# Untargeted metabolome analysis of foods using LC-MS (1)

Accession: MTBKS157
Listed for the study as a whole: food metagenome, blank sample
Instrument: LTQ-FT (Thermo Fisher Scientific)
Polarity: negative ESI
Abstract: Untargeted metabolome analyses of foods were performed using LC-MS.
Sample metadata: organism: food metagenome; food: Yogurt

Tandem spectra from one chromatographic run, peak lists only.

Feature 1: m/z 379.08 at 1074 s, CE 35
m/z	abundance
161.0367	100
178.9743	39
340.7896	10
262.8313	7
162.0385	7
143.0778	6
163.0765	5
281.0850	4

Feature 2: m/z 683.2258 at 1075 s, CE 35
m/z	abundance
341.1108	100
636.7331	32
473.2242	20
562.9788	16
568.2993	14
527.1453	13
262.8349	11
323.0042	10
565.8904	7

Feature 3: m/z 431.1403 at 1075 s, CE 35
m/z	abundance
160.9527	100
163.0495	39
161.9692	38
343.0590	33
178.9213	31
341.9817	25
280.9333	11
180.0632	8
373.3417	7
181.1111	5

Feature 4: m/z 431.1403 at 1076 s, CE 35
m/z	abundance
161.0272	100
178.9562	30
341.0670	24
262.9658	5
280.9197	5

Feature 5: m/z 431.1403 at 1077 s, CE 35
m/z	abundance
161.0136	100
340.9899	43
179.0485	24
262.8573	7

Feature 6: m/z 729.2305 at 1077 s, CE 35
m/z	abundance
385.3179	100
639.2176	96
680.4924	65
682.8639	55
710.8549	36
265.0242	36
669.2385	34
608.4510	33
708.2662	30
386.6671	24

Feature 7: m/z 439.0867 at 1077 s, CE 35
m/z	abundance
161.1399	100
421.1801	91
379.1391	79
179.0076	57
259.2204	21
349.3594	20
341.1425	19
395.0451	17
336.0383	16
392.1716	11

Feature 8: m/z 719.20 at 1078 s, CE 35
m/z	abundance
377.1363	100
552.5757	84
630.7997	74
627.0644	53
460.9495	50
430.4395	46
557.1983	43
612.3022	42
238.2324	22
628.8675	20

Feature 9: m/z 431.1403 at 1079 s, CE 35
m/z	abundance
160.9684	100
341.1164	27
178.9356	23
281.0330	5
262.9570	5

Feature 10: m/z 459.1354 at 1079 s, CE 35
m/z	abundance
412.7327	100
366.2240	81
175.0521	40
441.1533	37
340.9874	31
365.2081	26
375.3911	25
371.9963	25
390.9943	18
305.9970	16

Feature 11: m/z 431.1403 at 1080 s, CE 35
m/z	abundance
161.0485	100
340.9511	38
178.9034	21
162.0879	12
341.9277	5
280.8627	4

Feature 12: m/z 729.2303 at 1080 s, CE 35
m/z	abundance
387.1979	100
709.0068	78
668.1008	57
669.0574	54
472.0676	53
601.1805	52
665.2165	47
386.3374	26
682.3059	23
446.2975	16

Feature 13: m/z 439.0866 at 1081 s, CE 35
m/z	abundance
421.0888	100
161.0326	91
379.1360	77
179.1678	58
392.0509	36
395.0787	23
393.2831	22
409.7700	13
403.2491	13
186.8824	11

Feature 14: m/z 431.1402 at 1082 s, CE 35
m/z	abundance
160.9501	100
341.0141	34
179.0446	31
262.7348	7
281.0080	6

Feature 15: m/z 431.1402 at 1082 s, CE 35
m/z	abundance
161.0111	100
340.9322	41
179.0200	25
262.9302	5
280.9942	5

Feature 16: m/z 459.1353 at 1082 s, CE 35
m/z	abundance
341.1161	100
367.1418	75
191.1377	61
330.9929	61
190.1579	45
281.0502	35
385.3307	34
172.9758	26
338.0515	19
335.2733	18

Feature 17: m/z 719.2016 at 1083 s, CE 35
m/z	abundance
377.2166	100
485.2366	52
701.0317	27
630.4418	18
343.2334	10
620.4404	6

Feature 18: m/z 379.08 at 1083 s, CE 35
m/z	abundance
161.0245	100
179.0064	31
340.9301	9
143.0523	6
162.0402	5
180.0695	4

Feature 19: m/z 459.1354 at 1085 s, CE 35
m/z	abundance
382.3029	100
411.1335	93
399.0522	88
346.1053	56
247.0266	44
439.2072	44
306.1146	38
343.6531	36
172.9753	36
340.9128	32

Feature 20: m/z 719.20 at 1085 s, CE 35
m/z	abundance
377.3026	100
374.1459	50
683.0962	26
305.0000	16
489.3119	13
230.0867	10

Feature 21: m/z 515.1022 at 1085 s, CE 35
m/z	abundance
468.9783	100
173.0139	35
408.7151	30
288.9981	23
431.0328	14
348.9953	11
306.8334	4

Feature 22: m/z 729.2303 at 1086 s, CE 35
m/z	abundance
386.3091	100
385.1837	38
388.1337	31
670.1039	19

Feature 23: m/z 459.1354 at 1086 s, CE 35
m/z	abundance
365.2243	100
416.0560	85
413.2350	74
161.1035	66
388.1132	64
203.0955	39
441.7668	38
370.0285	36

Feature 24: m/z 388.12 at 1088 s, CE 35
m/z	abundance
342.1493	100
161.0337	73
162.0450	48
341.2873	42
179.1635	15
281.9752	13
263.9496	7
370.4002	6
315.9349	6
180.0637	5

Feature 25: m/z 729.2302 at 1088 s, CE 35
m/z	abundance
709.5404	100
388.0989	30
688.4475	30
683.8550	15
632.4536	12

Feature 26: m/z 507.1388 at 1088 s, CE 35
m/z	abundance
165.0455	100
461.0642	7

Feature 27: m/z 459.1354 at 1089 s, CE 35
m/z	abundance
331.8884	100

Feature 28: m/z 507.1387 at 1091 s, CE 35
m/z	abundance
165.0598	100
461.1257	7

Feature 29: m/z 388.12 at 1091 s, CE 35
m/z	abundance
341.8768	100
162.0020	50
160.9882	33
341.1611	19
178.2230	6
282.2322	6
179.9189	5

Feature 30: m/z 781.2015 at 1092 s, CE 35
m/z	abundance
707.4166	100
700.1387	90
438.8860	34
625.1956	24
763.6200	11
735.3577	10
387.4669	8

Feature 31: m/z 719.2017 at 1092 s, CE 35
m/z	abundance
625.2438	100
469.1064	48
377.3238	43
573.3005	41
630.9684	35
549.1994	29
379.0651	27

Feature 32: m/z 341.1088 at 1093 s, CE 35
m/z	abundance
160.9882	100
304.8012	34
322.9925	25
221.2183	21
179.0016	19
280.7382	19
250.9059	19
243.2227	18
112.8846	14
275.2286	6

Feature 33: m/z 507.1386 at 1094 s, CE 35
m/z	abundance
165.0222	100
461.1057	11

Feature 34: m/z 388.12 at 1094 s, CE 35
m/z	abundance
341.9775	100
160.9884	54
341.3545	47
162.0354	45
179.0599	14
295.9529	8
180.1661	6
131.0419	5
281.8522	5
263.8082	4

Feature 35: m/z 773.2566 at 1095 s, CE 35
m/z	abundance
729.7333	100
726.9205	40
667.0045	40
431.0829	26

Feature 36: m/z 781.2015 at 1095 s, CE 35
m/z	abundance
707.3937	100
763.3344	68
387.2308	58
443.4286	25

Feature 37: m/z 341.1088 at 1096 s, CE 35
m/z	abundance
160.9994	100
178.9562	30
297.0311	27
221.0260	26
165.1594	22
322.7886	18
279.1669	16
125.0932	9
191.0714	8
189.0453	7

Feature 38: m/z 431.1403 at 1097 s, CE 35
m/z	abundance
160.9593	100
162.1036	42
179.0614	34
342.9759	31
163.0912	29
341.8611	23
372.9971	19
340.9854	14
181.0569	13
180.0488	11

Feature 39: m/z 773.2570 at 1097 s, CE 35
m/z	abundance
431.0684	100
682.3222	95
736.9640	68
688.6460	51
430.1753	31

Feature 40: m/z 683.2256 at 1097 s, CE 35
m/z	abundance
663.0446	100
341.2713	96
501.9019	80
340.6656	47
604.9589	20

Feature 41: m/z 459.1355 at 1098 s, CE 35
m/z	abundance
430.0913	100
441.9885	83
400.9621	80
310.2326	45
381.0770	35

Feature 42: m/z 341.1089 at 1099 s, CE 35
m/z	abundance
161.0147	100
243.1173	56
178.9827	33
221.1696	29
322.9680	24
250.9612	22
101.0025	12
280.9705	10
240.9930	10
223.1971	9

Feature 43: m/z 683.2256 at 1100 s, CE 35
m/z	abundance
341.0901	100
654.9317	63
585.0718	39
565.3011	30
322.8923	22
604.3390	21
443.3943	14

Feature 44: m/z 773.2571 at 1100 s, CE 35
m/z	abundance
736.9344	100
735.0273	62
755.6358	57
431.1003	36
330.9453	36
429.1788	35
369.8349	20

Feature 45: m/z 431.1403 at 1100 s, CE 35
m/z	abundance
161.0356	100
161.9979	35
342.0274	23
163.0339	20
178.9104	20
343.0384	19
341.0927	14
180.0429	12
373.0160	10
180.9826	10

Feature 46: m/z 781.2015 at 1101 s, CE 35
m/z	abundance
684.1963	100
691.0452	95
386.1108	26
439.2304	24

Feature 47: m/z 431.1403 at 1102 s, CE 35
m/z	abundance
160.9610	100
179.0255	34
340.9310	32
262.8719	5
280.9969	4

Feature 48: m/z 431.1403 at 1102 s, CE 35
m/z	abundance
160.9633	100
341.0085	48
178.9942	25
162.0315	7
262.8556	6
280.9258	5

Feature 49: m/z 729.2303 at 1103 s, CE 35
m/z	abundance
385.2429	100
680.5002	81
683.3594	46
251.1718	38
403.1978	31
386.2442	26
593.9066	25
447.4940	25
326.4061	20
259.0904	17

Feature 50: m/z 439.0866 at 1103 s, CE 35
m/z	abundance
160.9806	100
421.1246	59
395.0923	44
179.0237	43
349.1697	36
379.1821	27
330.1335	24
342.9942	18
277.1337	17
392.3048	16

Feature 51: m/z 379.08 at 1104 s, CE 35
m/z	abundance
160.9600	100
178.9632	38
251.2028	14
162.0477	12
179.9551	8
341.0165	6
262.9130	5
162.9259	5
143.0262	5

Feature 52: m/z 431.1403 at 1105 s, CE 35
m/z	abundance
160.9686	100
341.0283	28
179.0226	27
262.7726	7

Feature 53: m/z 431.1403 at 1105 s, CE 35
m/z	abundance
160.9601	100
340.9443	38
178.8981	26
161.9651	11
262.7751	8
341.9901	6
143.0262	5
280.8562	4

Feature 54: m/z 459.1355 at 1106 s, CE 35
m/z	abundance
305.1784	100
399.3379	95
412.2687	74
161.0513	63
441.5211	59
267.8362	43
340.7493	43
341.4103	32
440.4413	29
173.0267	25

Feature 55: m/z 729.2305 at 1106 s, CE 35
m/z	abundance
385.1299	100
609.5672	24
712.2255	21
680.4769	21
669.4371	20
668.2933	20
323.0628	16
620.6594	8

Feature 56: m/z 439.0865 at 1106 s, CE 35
m/z	abundance
379.0282	100
161.0033	62
323.2849	60
178.7979	53
259.0228	41
350.0755	37
403.1873	34
390.0872	34
392.0858	30
421.2676	25

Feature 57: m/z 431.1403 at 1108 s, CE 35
m/z	abundance
161.0259	100
341.0478	32
178.9402	25
262.7877	5
280.9559	5

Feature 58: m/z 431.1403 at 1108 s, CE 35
m/z	abundance
160.9610	100
340.9138	29
179.0599	18
162.0130	15
342.0296	6
280.9044	5
262.8220	4

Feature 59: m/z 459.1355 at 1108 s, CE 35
m/z	abundance
161.0453	100
315.7435	34
179.9179	32
412.2187	29
385.1588	21
318.3230	16
179.0107	13
263.1513	12
369.1127	11
423.1092	11

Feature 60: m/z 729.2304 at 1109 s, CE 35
m/z	abundance
251.1094	100
387.1660	91
386.1295	85
385.2554	68
668.4896	53
479.3495	27
669.3929	20
682.9514	11
326.0003	10
657.4449	10
